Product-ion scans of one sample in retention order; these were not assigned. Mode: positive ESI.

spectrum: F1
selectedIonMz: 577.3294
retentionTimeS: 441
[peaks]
240.9636 [100];
409.1493 [72];
575.4173 [44];
201.2146 [42];
540.8523 [40];
318.1854 [39];
371.1663 [38];
491.9127 [37];
178.9299 [35];
410.1451 [34];
129.9833 [33];
208.8836 [30];
421.2267 [30];
575.4001 [30];
339.8540 [29];
186.9378 [26];
301.2103 [26];
242.9644 [25];
224.9442 [23];
411.1574 [23];
562.5657 [21];
483.8066 [19];
244.1149 [18];
243.1116 [16];
577.3364 [14];
170.9385 [7]

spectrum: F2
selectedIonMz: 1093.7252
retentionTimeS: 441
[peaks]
577.3322 [100];
579.3393 [75];
578.3455 [46];
580.3235 [26];
411.1435 [24];
295.7124 [20];
409.1547 [19];
581.3487 [19];
242.9560 [17];
262.7581 [16];
226.9426 [15];
376.2175 [15];
445.8943 [15];
453.8133 [15];
409.1494 [14];
576.8118 [14];
331.7430 [14];
437.2330 [14];
558.7909 [13];
129.9901 [13];
224.8726 [13];
240.9593 [13];
411.1735 [13];
533.0583 [13];
639.1398 [13];
107.9658 [12];
410.1499 [12];
412.1588 [12]

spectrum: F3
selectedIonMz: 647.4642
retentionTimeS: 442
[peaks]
647.4715 [100];
628.0728 [17];
537.3860 [14];
645.4897 [14];
447.2693 [13];
562.4095 [13];
577.3612 [13];
644.0292 [13];
441.2203 [12];
569.0891 [12];
617.0140 [12];
337.8900 [12];
423.8939 [12];
229.9687 [11];
451.1924 [11];
489.9808 [11];
184.8888 [11];
226.9604 [11];
359.1667 [11];
561.3867 [10];
153.0608 [10];
235.0581 [10];
427.3100 [10];
644.6162 [9];
476.9229 [8];
540.4030 [8];
298.2606 [8];
585.6111 [7]

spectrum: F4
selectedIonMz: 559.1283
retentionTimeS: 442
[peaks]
557.2954 [100];
172.1087 [92];
177.1081 [90];
557.4194 [83];
229.0973 [72];
184.8942 [68];
205.1151 [67];
296.1230 [65];
481.3404 [63];
557.3377 [62];
171.1388 [60];
281.2953 [60];
205.1579 [58];
366.8454 [53];
175.0376 [48];
217.0798 [48];
337.2793 [48];
439.3452 [48];
481.3797 [48];
236.2037 [45];
423.0952 [45];
333.3396 [43];
543.4192 [43];
479.3382 [42];
371.1656 [38];
486.3969 [38];
554.5737 [33];
379.9827 [32]

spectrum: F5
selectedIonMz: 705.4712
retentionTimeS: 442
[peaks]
705.4713 [100];
703.4942 [37];
322.8672 [20];
537.3987 [19];
703.5299 [18];
203.0311 [18];
362.8765 [17];
173.0866 [16];
226.9478 [16];
353.2244 [16];
391.2697 [16];
162.9440 [15];
437.4575 [15];
674.4269 [15];
351.2745 [15];
663.3550 [15];
217.0827 [14];
569.3787 [14];
690.8691 [14];
548.2271 [14];
660.8763 [14];
362.9182 [14];
455.2175 [13];
661.4547 [13];
336.2128 [13];
385.1758 [13];
533.1866 [13];
591.3759 [12]

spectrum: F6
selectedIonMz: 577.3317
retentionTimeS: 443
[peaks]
240.9631 [100];
575.4050 [74];
409.1483 [57];
218.1073 [49];
189.9457 [47];
255.1675 [47];
533.1176 [47];
241.9584 [45];
242.9676 [45];
120.0992 [44];
575.3697 [44];
246.1558 [43];
368.1885 [43];
168.9328 [41];
537.3907 [41];
544.8677 [39];
574.4095 [38];
158.9646 [37];
242.9439 [36];
320.8712 [36];
420.8140 [34];
329.1414 [33];
409.0773 [32];
411.1541 [32];
530.3961 [32];
373.9276 [31];
391.6517 [31];
407.0832 [31]

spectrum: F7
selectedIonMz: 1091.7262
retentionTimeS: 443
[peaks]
577.3350 [100];
578.3353 [71];
579.3351 [67];
579.3779 [38];
580.3351 [35];
411.1514 [32];
574.5240 [32];
412.1424 [28];
409.1453 [25];
458.9662 [25];
422.2401 [23];
567.7842 [23];
340.8084 [20];
423.3409 [20];
559.2940 [20];
410.0319 [20];
158.9722 [19];
535.0402 [19];
240.9662 [18];
541.8058 [18];
242.9563 [18];
581.2893 [17];
320.8070 [17];
500.2283 [17];
573.3749 [17];
537.4460 [16];
704.8384 [16];
300.3610 [16]

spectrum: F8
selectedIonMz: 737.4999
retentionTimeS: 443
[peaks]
184.8861 [100];
256.2406 [96];
735.4768 [91];
243.9438 [89];
140.0672 [85];
226.9604 [85];
222.1172 [81];
507.3175 [81];
651.3940 [81];
269.8119 [77];
336.8445 [72];
350.8047 [72];
491.4843 [72];
690.4925 [72];
615.4351 [68];
537.3959 [66];
371.1388 [64];
650.4699 [64];
248.8863 [62];
385.1758 [62];
433.2466 [62];
463.1243 [62];
315.1923 [58];
421.2223 [58];
324.8443 [57];
472.0760 [57];
463.1928 [55];
237.2265 [51]

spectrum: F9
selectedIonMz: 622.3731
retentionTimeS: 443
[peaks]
579.3236 [100];
537.3713 [95];
242.9576 [88];
578.3358 [61];
577.3340 [56];
158.9646 [53];
538.4246 [50];
287.1132 [48];
416.2374 [45];
218.9782 [43];
477.7056 [42];
240.9666 [41];
413.2624 [41];
508.2504 [41];
580.3425 [41];
186.9513 [40];
537.4053 [40];
539.3949 [40];
538.3928 [39];
142.9413 [39];
321.0174 [34];
168.9457 [33];
619.4438 [33];
311.3000 [32];
618.8891 [32];
241.9707 [30];
369.2126 [30];
166.9262 [29]

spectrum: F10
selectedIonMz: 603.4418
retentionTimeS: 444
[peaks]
603.4464 [100];
537.3983 [35];
572.0084 [10];
371.1582 [9];
517.3693 [9];
563.2646 [9];
229.1459 [8];
530.5432 [8];
183.0910 [8];
600.3836 [8];
336.1656 [8];
479.3342 [7];
258.8273 [7];
518.3828 [7];
535.6531 [7];
538.3822 [7];
542.3576 [7];
450.4574 [6];
543.3733 [6];
397.1936 [6];
539.6125 [6];
544.3711 [6];
195.0571 [6];
591.8992 [6];
269.7042 [6];
539.4206 [6];
227.1255 [5];
601.4911 [5]

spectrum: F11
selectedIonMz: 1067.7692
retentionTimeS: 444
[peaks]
537.3957 [100];
553.3681 [62];
538.3914 [61];
553.2499 [39];
763.7252 [37];
243.9502 [33];
553.2928 [30];
940.0326 [29];
287.0831 [29];
677.2939 [29];
361.9485 [28];
225.8466 [27];
311.0860 [26];
667.0977 [26];
539.3835 [26];
554.3783 [26];
507.2551 [25];
375.6811 [25];
525.1156 [25];
252.8787 [24];
892.4086 [24];
335.8884 [23];
337.9085 [23];
768.7330 [23];
453.8303 [23];
926.5772 [23];
386.3527 [22];
172.0331 [21]

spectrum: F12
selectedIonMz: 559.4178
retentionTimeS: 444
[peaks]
559.4180 [100];
400.7834 [15];
503.3762 [14];
224.1598 [13];
464.7536 [13];
557.4180 [13];
267.1282 [12];
503.7871 [12];
467.0219 [11];
229.9357 [11];
557.3052 [11];
200.1039 [10];
310.0412 [10];
365.7639 [10];
533.2834 [10];
347.2540 [9];
501.3688 [9];
282.2744 [9];
428.4713 [9];
135.0002 [8];
281.2988 [8];
400.4648 [7];
289.1912 [7];
429.2750 [7];
244.0745 [7];
461.3831 [7];
363.2370 [6];
293.9319 [6]

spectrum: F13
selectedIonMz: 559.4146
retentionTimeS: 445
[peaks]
559.4173 [100];
301.2060 [36];
281.3021 [14];
421.2062 [10];
436.2347 [10];
433.7193 [9];
515.3692 [9];
556.3892 [9];
302.2072 [8];
449.2711 [8];
473.3528 [8];
440.9823 [8];
287.8018 [7];
376.9899 [7];
557.3838 [7];
229.2240 [7];
556.4597 [6];
247.2782 [6];
264.2662 [6];
496.3633 [6];
244.7279 [6];
557.4366 [6];
177.9939 [5];
350.3503 [5]

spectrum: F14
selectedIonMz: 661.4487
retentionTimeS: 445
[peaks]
661.4510 [100];
595.7645 [23];
397.1895 [22];
207.0323 [21];
537.4048 [21];
300.6889 [20];
211.1275 [19];
404.7416 [19];
659.5471 [19];
158.9622 [18];
579.2328 [18];
243.1239 [16];
495.2731 [15];
154.1067 [15];
659.3887 [15];
579.3383 [14];
473.1969 [13];
516.3004 [13];
659.2609 [12];
310.3072 [12];
658.4997 [11];
282.9937 [10];
605.5051 [10];
618.4736 [9];
551.3167 [8];
595.8713 [8];
634.0162 [8];
659.4704 [7]

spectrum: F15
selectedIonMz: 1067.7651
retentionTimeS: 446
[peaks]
537.3939 [100];
553.3804 [81];
313.1870 [62];
538.3948 [52];
539.4029 [46];
552.3808 [45];
554.3796 [44];
551.4136 [43];
552.3171 [38];
129.9901 [36];
549.3434 [36];
138.1634 [34];
158.9697 [32];
293.2839 [31];
371.1658 [30];
550.3404 [29];
627.5046 [29];
202.9008 [27];
421.1572 [27];
378.1694 [27];
403.3699 [27];
511.0768 [27];
256.2784 [26];
539.3605 [26];
1065.2550 [26];
386.1766 [25];
431.7361 [25];
444.0176 [25]

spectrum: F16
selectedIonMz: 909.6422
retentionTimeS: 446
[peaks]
538.4055 [100];
537.3846 [71];
395.1929 [65];
295.1239 [60];
394.3348 [59];
241.9275 [56];
327.9367 [56];
392.3178 [54];
555.3898 [54];
329.8208 [49];
398.1977 [49];
392.1562 [48];
393.3112 [46];
167.0163 [44];
539.4155 [44];
893.6217 [44];
291.1201 [43];
719.3643 [43];
395.3354 [41];
465.1913 [41];
477.2101 [41];
559.2567 [41];
386.3956 [40];
381.2604 [39];
274.1446 [37];
576.4246 [37];
800.5306 [37];
907.6877 [37]

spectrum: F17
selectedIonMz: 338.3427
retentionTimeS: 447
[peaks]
135.1188 [100];
156.1369 [89];
203.8943 [87];
296.1198 [87];
308.1688 [77];
322.1598 [70];
114.1165 [64];
208.1163 [62];
123.0928 [32];
296.3288 [28]

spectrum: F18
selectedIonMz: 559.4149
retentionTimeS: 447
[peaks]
559.4221 [100];
301.2093 [60];
302.2178 [34];
244.1958 [19];
303.2288 [19];
398.9130 [19];
134.0744 [19];
294.0821 [18];
270.7675 [18];
497.7967 [18];
473.3510 [17];
433.2594 [16];
174.0176 [15];
557.4244 [15];
151.0998 [15];
517.3366 [15];
557.5355 [14];
519.5526 [14];
327.0616 [13];
285.0364 [12];
539.2474 [12];
471.3415 [11];
310.3002 [10];
124.1018 [10];
254.8498 [10];
481.3495 [10];
238.1288 [9];
526.0738 [8]

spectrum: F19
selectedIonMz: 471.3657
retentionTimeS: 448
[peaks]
471.3666 [100];
172.1234 [9];
156.9862 [8];
116.0596 [8];
123.1105 [8];
173.1183 [8];
129.9925 [7];
317.2740 [7];
469.3090 [7];
259.1766 [7];
365.1473 [6];
250.9696 [6];
391.3373 [6];
362.2025 [6];
108.8902 [6];
184.8918 [6];
429.3332 [5];
448.6981 [5];
174.1175 [5];
465.9949 [5];
454.3439 [4];
392.0108 [4];
293.3252 [4];
467.4869 [4];
316.7212 [4];
469.3866 [3];
429.2878 [3];
233.1552 [3]

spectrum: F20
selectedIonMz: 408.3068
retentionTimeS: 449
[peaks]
250.1780 [100];
250.2009 [51];
164.1084 [50];
108.0395 [48];
95.0410 [47];
324.1565 [45];
223.1837 [43];
122.0594 [42];
128.1452 [41];
183.0965 [38];
349.1670 [37];
223.0499 [33];
150.0912 [32];
266.0886 [29];
335.2178 [29];
266.1730 [25];
220.1730 [23];
392.2197 [18];
251.2692 [14];
252.7764 [8];
334.9082 [8]

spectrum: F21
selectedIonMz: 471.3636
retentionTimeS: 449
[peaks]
471.3686 [100];
172.1151 [11];
150.1374 [11];
465.9730 [9];
218.0722 [9];
222.8447 [9];
469.3474 [8];
404.9980 [8];
133.9823 [7];
200.8563 [7];
201.1130 [7];
270.0737 [7];
306.1387 [6];
311.2967 [6];
358.3565 [6];
463.8488 [6];
468.3002 [6];
355.1912 [6];
394.0702 [6];
373.1125 [5];
465.9000 [5];
179.0923 [5];
413.1737 [4];
198.0427 [2]

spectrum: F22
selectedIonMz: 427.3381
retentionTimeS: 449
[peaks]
427.3424 [100];
280.1983 [12];
202.8101 [11];
425.3912 [11];
311.2920 [10];
121.8417 [10];
174.9930 [9];
149.0469 [9];
150.0448 [8];
375.9975 [8];
379.3199 [8];
411.3108 [8];
424.2754 [7];
277.0987 [7];
299.7337 [7];
220.2289 [7];
328.2973 [7];
332.1201 [7];
311.6866 [4];
425.6950 [2];
161.8155 [2]

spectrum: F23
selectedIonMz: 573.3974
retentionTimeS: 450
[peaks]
573.4000 [100];
538.8084 [30];
571.4088 [27];
540.8616 [26];
528.2489 [25];
162.9873 [25];
527.3821 [25];
303.1928 [24];
263.0292 [23];
240.9615 [21];
186.0843 [20];
230.9811 [20];
337.1224 [20];
570.3721 [20];
571.3375 [20];
313.3050 [19];
340.3679 [19];
359.8916 [19];
478.2847 [19];
475.2731 [18];
570.8428 [18];
367.1584 [17];
439.2955 [14];
409.1582 [13];
407.7101 [12];
497.4060 [9];
568.9755 [9];
321.8276 [3]

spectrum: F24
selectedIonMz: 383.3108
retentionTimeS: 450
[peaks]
383.3137 [100];
199.1337 [37];
377.8367 [36];
125.1260 [31];
366.2170 [31];
142.9414 [24];
222.0580 [19]

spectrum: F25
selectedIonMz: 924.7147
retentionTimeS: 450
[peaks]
537.3986 [100];
922.0106 [77];
538.3964 [34];
266.1760 [21];
923.0127 [17];
539.3922 [13];
789.9985 [12];
250.1818 [11];
677.9529 [10];
281.9000 [9];
507.1790 [9];
678.9672 [9];
586.0451 [8];
243.9541 [8];
540.3927 [8];
213.2439 [8];
678.0001 [8];
227.9301 [8];
922.2205 [8];
293.0557 [8];
921.5818 [8];
311.1282 [7];
565.9708 [7];
338.9337 [7];
410.0846 [7];
229.9600 [7];
268.9726 [7];
423.8246 [7]

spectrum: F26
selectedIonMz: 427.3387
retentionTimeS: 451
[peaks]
427.3416 [100];
371.1584 [16];
311.2890 [15];
153.1200 [14];
230.0112 [13];
247.0781 [13];
369.4196 [12];
156.9437 [11];
158.9698 [10];
328.8205 [8];
423.0711 [7];
173.0711 [7];
425.2723 [7];
326.7774 [5];
368.1010 [4]

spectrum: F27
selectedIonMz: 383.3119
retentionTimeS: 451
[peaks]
383.3101 [100];
311.1704 [34];
107.0908 [28];
185.8863 [26];
192.0694 [26];
182.9537 [23];
181.9563 [21];
366.1905 [21];
323.8374 [17];
184.8866 [17];
142.9438 [15];
380.9653 [10];
325.0886 [8];
332.8823 [4]

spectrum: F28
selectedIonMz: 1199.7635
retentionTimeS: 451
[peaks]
1199.7788 [100];
537.4059 [29];
219.1741 [22];
298.0238 [20];
350.0004 [20];
433.0148 [19];
345.9055 [17];
427.3352 [17];
476.0024 [14];
132.9912 [14];
150.0863 [14];
530.2363 [14];
220.1859 [13];
640.0410 [13];
685.4120 [13];
928.9600 [12];
450.7829 [12];
535.2480 [12];
900.6147 [12];
1141.6904 [12];
243.9472 [12];
427.8496 [12];
620.3116 [12];
708.9561 [12];
1174.2736 [12];
846.6945 [11];
453.8559 [11];
465.1916 [11]

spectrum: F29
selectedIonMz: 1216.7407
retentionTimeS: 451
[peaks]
1216.7582 [100];
371.1660 [42];
125.1349 [41];
270.2439 [41];
439.1455 [36];
685.4297 [35];
831.7903 [35];
375.8896 [33];
849.3257 [33];
540.9173 [32];
128.9529 [31];
701.4273 [31];
424.1075 [30];
704.4958 [30];
446.8153 [30];
1064.3984 [30];
706.5999 [29];
357.1483 [28];
402.1913 [28];
569.3556 [28];
591.4250 [28];
836.9644 [28];
703.5065 [27];
135.0048 [27];
547.1750 [27];
362.6873 [24];
443.7243 [24];
793.8441 [24]

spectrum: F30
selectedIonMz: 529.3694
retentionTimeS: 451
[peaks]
529.3695 [100];
509.2969 [23];
172.9507 [19];
129.0569 [17];
158.9648 [17];
197.0721 [16];
244.8339 [15];
465.3246 [15];
101.0570 [15];
165.0893 [15];
448.2300 [15];
143.0188 [14];
330.1717 [14];
174.9404 [14];
483.3691 [14];
485.3889 [14];
496.3237 [14];
172.1429 [13];
361.2371 [12];
482.3719 [12];
477.6626 [10];
184.8917 [9];
316.8166 [9];
319.1092 [8];
454.8104 [8];
502.6711 [8];
219.9633 [7];
426.2127 [6]

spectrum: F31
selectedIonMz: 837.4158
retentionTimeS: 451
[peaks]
720.0321 [100];
226.9471 [93];
357.1708 [88];
216.9803 [81];
233.0730 [81];
327.2201 [81];
611.3130 [81];
526.8412 [77];
537.3702 [75];
371.1660 [74];
632.9811 [70];
664.4276 [68];
523.3022 [67];
242.9286 [65];
499.6548 [65];
619.3008 [65];
832.7090 [65];
158.9597 [63];
504.2565 [61];
379.8163 [60];
668.2234 [60];
725.3116 [60];
497.2908 [58];
327.0833 [56];
511.2661 [56];
763.4835 [56];
792.3139 [56];
151.9868 [54]

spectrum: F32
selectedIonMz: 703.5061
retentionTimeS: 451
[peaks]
591.4008 [100];
703.5037 [86];
226.9547 [81];
182.8999 [60];
339.2893 [60];
681.3558 [57];
258.0147 [51];
127.9334 [49];
176.0662 [48];
184.8900 [48];
352.1035 [47];
591.0088 [47];
353.1313 [45];
415.9862 [45];
538.4022 [45];
218.9222 [44];
672.3773 [44];
619.4445 [42];
661.4597 [42];
301.2070 [41];
592.4036 [41];
701.3931 [40];
701.4300 [40];
311.2898 [38];
537.4056 [38];
430.2242 [36];
295.0421 [35];
487.1264 [35]

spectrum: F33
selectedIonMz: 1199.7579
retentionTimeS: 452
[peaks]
537.3933 [100];
330.8087 [84];
240.8981 [80];
219.1984 [77];
265.9684 [74];
301.2175 [74];
371.1509 [74];
220.1760 [66];
427.1421 [66];
944.3098 [64];
361.2449 [63];
219.1760 [61];
369.1942 [61];
624.7762 [61];
571.0811 [59];
922.5900 [59];
1186.6089 [59];
158.9624 [57];
921.5662 [57];
538.3896 [56];
437.1752 [54];
554.7667 [54];
571.6520 [54];
353.0160 [53];
899.5583 [51];
549.7342 [49];
900.4479 [49];
942.4576 [49]

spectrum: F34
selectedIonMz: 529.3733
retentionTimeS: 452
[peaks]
529.3704 [100];
342.2754 [34];
135.0049 [33];
343.2713 [31];
200.1125 [30];
482.3897 [30];
140.1569 [30];
143.0120 [30];
527.3613 [29];
306.1459 [28];
307.1602 [28];
405.9402 [28];
209.0881 [27];
373.1436 [27];
402.2115 [27];
294.8713 [27];
311.3040 [24];
346.1056 [24];
527.3258 [23];
387.1750 [23];
524.8242 [23];
142.9439 [22];
331.9753 [22];
527.3778 [22];
527.5168 [22];
184.8864 [20];
483.4044 [15];
342.3465 [14]

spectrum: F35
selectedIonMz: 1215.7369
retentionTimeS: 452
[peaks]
1215.7490 [100];
537.3967 [20];
1199.0297 [18];
538.4027 [16];
369.2056 [15];
242.9256 [14];
259.9173 [13];
806.5399 [13];
937.5698 [13];
205.0642 [13];
388.8451 [13];
705.5082 [13];
329.1853 [13];
1213.3307 [13];
202.8953 [12];
363.8635 [12];
732.0018 [12];
949.3499 [12];
1110.7676 [12];
1131.1575 [12];
714.1805 [12];
810.6883 [12];
1211.1825 [12];
471.0654 [11];
1006.2510 [11];
630.7402 [11];
684.1852 [11];
326.8063 [10]

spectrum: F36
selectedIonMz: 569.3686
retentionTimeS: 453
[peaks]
158.9699 [100];
126.9673 [80];
437.2418 [80];
285.2619 [68];
185.0894 [66];
383.2336 [55];
231.1507 [54];
178.0287 [51];
537.7884 [50];
196.1206 [49];
109.9561 [47];
160.0357 [46];
226.9548 [45];
457.2673 [43];
526.3710 [43];
239.1066 [39];
389.1120 [39];
311.2864 [38];
527.4172 [38];
521.3375 [19];
555.0902 [14]

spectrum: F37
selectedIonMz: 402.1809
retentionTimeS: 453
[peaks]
273.1033 [100];
283.2617 [81];
259.0837 [60];
258.0830 [56];
125.9691 [32];
145.0216 [29];
298.2885 [28];
274.1219 [25];
332.2038 [24];
259.1539 [23];
242.0888 [22];
260.0714 [22];
171.1443 [20];
262.1135 [20];
243.0746 [20];
312.2986 [20];
338.0698 [16];
143.0701 [16];
177.1693 [16];
291.1045 [15];
195.0601 [13];
281.0421 [11];
273.8254 [8];
274.7615 [7]

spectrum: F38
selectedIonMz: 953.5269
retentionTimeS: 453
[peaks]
163.1174 [100];
537.3890 [95];
563.2327 [89];
675.3554 [88];
732.4081 [68];
735.0582 [61];
537.4330 [58];
252.8745 [57];
147.0781 [53];
453.2390 [52];
107.0500 [49];
111.9372 [48];
163.0510 [46];
268.1313 [46];
731.3881 [46];
823.4086 [46];
340.1552 [45];
149.0631 [44];
415.1721 [44];
564.2177 [44];
677.3877 [44];
125.9333 [42];
258.1491 [42];
374.8640 [42];
676.3544 [42];
745.7266 [42];
527.3101 [41];
334.1474 [40]

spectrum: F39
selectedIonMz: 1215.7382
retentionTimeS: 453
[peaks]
1215.7466 [100];
537.4078 [20];
158.9648 [13];
388.8684 [12];
452.9236 [11];
500.7721 [10];
1201.8286 [10];
539.4094 [10];
659.8031 [9];
732.6370 [9];
807.5798 [9];
231.0538 [9];
851.5312 [9];
1058.7051 [8];
475.8244 [8];
576.8503 [8];
632.5556 [8];
575.6940 [8];
252.8775 [7];
703.5327 [7];
1180.8016 [7];
226.9533 [7];
702.2429 [7];
887.6767 [7];
1194.9458 [7];
535.1744 [7];
536.7409 [7];
660.0741 [7]

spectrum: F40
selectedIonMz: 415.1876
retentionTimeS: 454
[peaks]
413.3328 [100];
172.1177 [50];
116.0595 [49];
133.0991 [44];
184.8890 [44];
381.2956 [42];
357.2085 [39];
294.0822 [37];
352.1558 [37];
412.2883 [37];
365.2351 [34];
297.2821 [33];
145.1010 [32];
380.3052 [32];
221.0982 [30];
345.2321 [26];
214.1721 [11];
384.4344 [6]

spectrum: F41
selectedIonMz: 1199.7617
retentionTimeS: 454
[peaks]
1199.7705 [100];
537.3806 [30];
219.1774 [20];
537.4049 [17];
245.9719 [16];
332.9804 [15];
538.3098 [15];
685.4172 [13];
538.4052 [13];
686.4357 [12];
685.4870 [12];
476.8452 [12];
1185.7788 [11];
607.2061 [11];
1171.9277 [11];
608.9680 [10];
346.7870 [10];
1053.5566 [10];
537.4467 [10];
921.5873 [9];
412.8624 [9];
564.2372 [9];
970.8901 [9];
395.3356 [9];
417.8311 [9];
921.6083 [9];
922.5776 [9];
443.8166 [9]

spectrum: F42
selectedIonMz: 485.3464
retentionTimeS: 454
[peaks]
485.3497 [100];
119.0720 [30];
140.1507 [27];
288.9308 [27];
303.8552 [22];
297.2581 [18];
198.2024 [18];
425.2066 [16];
478.9510 [16];
421.0390 [15];
443.2926 [15];
369.9477 [14];
232.1684 [14];
289.1473 [14];
482.2496 [12];
419.3785 [10];
483.0323 [7];
191.1053 [5];
351.9355 [5]

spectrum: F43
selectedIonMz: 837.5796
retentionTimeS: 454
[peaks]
619.3058 [100];
296.0651 [98];
263.1519 [91];
149.0664 [88];
226.9494 [86];
421.7499 [86];
327.2237 [84];
396.4563 [84];
243.0651 [82];
369.2169 [81];
362.9262 [79];
285.8234 [77];
833.5880 [70];
330.1355 [68];
642.4248 [68];
685.1119 [68];
703.4977 [68];
265.9716 [63];
397.8564 [61];
511.7027 [61];
447.8972 [60];
620.2918 [60];
198.9457 [58];
371.1545 [58];
184.8890 [54];
314.9348 [54];
538.4299 [54];
539.5897 [54]

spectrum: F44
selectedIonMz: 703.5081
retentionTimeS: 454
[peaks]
703.5097 [100];
226.9524 [73];
355.0713 [40];
591.3923 [39];
372.1713 [36];
393.2608 [35];
669.4440 [35];
273.1078 [34];
466.2568 [34];
223.1033 [33];
442.2749 [33];
302.8292 [32];
645.3843 [31];
117.0910 [30];
158.9679 [30];
234.1103 [30];
308.8611 [30];
699.4758 [30];
226.9757 [29];
662.5922 [29];
479.2539 [28];
222.1590 [27];
301.9120 [26];
454.7935 [26];
517.2870 [26];
367.1204 [26];
701.4564 [26];
253.1561 [25]

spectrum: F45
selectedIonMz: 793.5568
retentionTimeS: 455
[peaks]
793.5634 [100];
209.9293 [22];
291.8919 [21];
182.8920 [20];
202.0316 [19];
184.8946 [18];
262.9294 [18];
371.1663 [18];
434.3045 [18];
298.1924 [17];
792.0434 [17];
218.9139 [16];
305.1057 [15];
398.3293 [15];
401.2144 [15];
96.9187 [14];
333.0969 [14];
791.5808 [14];
346.7910 [13];
320.8647 [13];
502.7608 [13];
227.9574 [12];
737.5102 [12];
187.1122 [12];
226.9549 [12];
278.1203 [12];
439.1584 [12];
790.0193 [12]

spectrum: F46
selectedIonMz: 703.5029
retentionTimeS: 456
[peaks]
701.5027 [100];
226.9572 [84];
340.2802 [68];
307.1568 [67];
364.9046 [64];
699.9659 [61];
440.2225 [59];
592.4019 [59];
265.9685 [55];
439.1542 [54];
537.4147 [54];
591.3727 [54];
700.4136 [54];
700.0028 [53];
439.9887 [50];
375.1995 [49];
331.2433 [47];
429.8778 [47];
590.2789 [47];
281.0088 [46];
333.1913 [46];
700.6454 [46];
255.9984 [45];
343.1314 [42];
398.8896 [42];
461.2297 [41];
204.9901 [39];
367.1283 [39]

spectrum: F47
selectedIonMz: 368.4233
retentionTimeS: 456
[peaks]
368.4264 [100];
357.2691 [10];
230.2380 [9];
231.0965 [8];
325.6527 [7];
266.9986 [7];
180.9562 [6];
361.8355 [6];
366.1681 [4];
312.9287 [4];
285.7834 [3]

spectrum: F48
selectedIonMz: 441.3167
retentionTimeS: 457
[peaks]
441.3211 [100];
439.7636 [27];
165.0906 [26];
340.9415 [24];
395.1700 [23];
142.9440 [22];
327.2385 [22];
369.8563 [21];
438.2285 [21];
139.0846 [17];
433.4963 [16];
184.8904 [15];
175.0117 [14];
400.0713 [14];
160.9334 [13];
243.1213 [9];
386.4316 [7];
202.8501 [5];
353.7473 [3]

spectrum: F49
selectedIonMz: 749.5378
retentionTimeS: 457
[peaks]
749.5383 [100];
709.3768 [84];
710.3928 [55];
711.3725 [36];
386.2403 [17];
322.8752 [16];
184.8916 [16];
694.3488 [16];
493.4244 [15];
170.9960 [15];
321.1287 [15];
746.9452 [15];
226.9580 [14];
385.2275 [14];
389.3322 [14];
324.1567 [14];
341.3018 [14];
494.3306 [13];
634.4299 [13];
708.9094 [13];
305.1789 [12];
311.3008 [12];
693.3513 [12];
271.1054 [12];
315.0624 [12];
696.3525 [12];
401.1827 [12];
431.1582 [12]

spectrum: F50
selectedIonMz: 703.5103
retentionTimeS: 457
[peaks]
703.5137 [100];
550.0660 [21];
591.3877 [21];
675.0128 [17];
425.1580 [16];
347.1508 [15];
699.9683 [15];
648.3718 [14];
133.0603 [14];
266.1115 [13];
294.9741 [13];
490.9958 [13];
701.5786 [13];
683.6289 [13];
677.7975 [12];
317.8985 [12];
479.1434 [12];
701.4775 [12];
526.3395 [12];
367.1513 [11];
480.2416 [11];
592.3843 [11];
615.4543 [11];
700.9904 [11];
226.9551 [11];
700.5298 [10];
348.3124 [10];
347.8000 [9]

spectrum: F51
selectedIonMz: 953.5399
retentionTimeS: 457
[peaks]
563.2259 [100];
619.2852 [44];
163.1126 [36];
564.2250 [36];
676.3607 [36];
675.3575 [33];
732.4237 [30];
677.3648 [28];
731.4219 [27];
107.9651 [26];
352.9074 [25];
565.2533 [24];
620.3008 [24];
358.1763 [24];
107.0495 [23];
201.0965 [23];
388.8807 [23];
205.1178 [23];
478.8820 [22];
192.2325 [22];
283.2622 [22];
360.1762 [21];
442.2253 [21];
332.8537 [21];
435.3132 [21];
149.0602 [20];
379.1616 [20];
388.8376 [20]

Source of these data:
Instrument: maXis
Study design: Spectral library of NIH Natural Product Library compounds, each acquired as a single pure compound at 10 µM in methanol by LC-MS/MS. There is no biological comparison; the runs serve as reference spectra.
Method: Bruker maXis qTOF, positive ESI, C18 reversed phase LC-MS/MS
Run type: standard
Title: NIH Natural Products Library
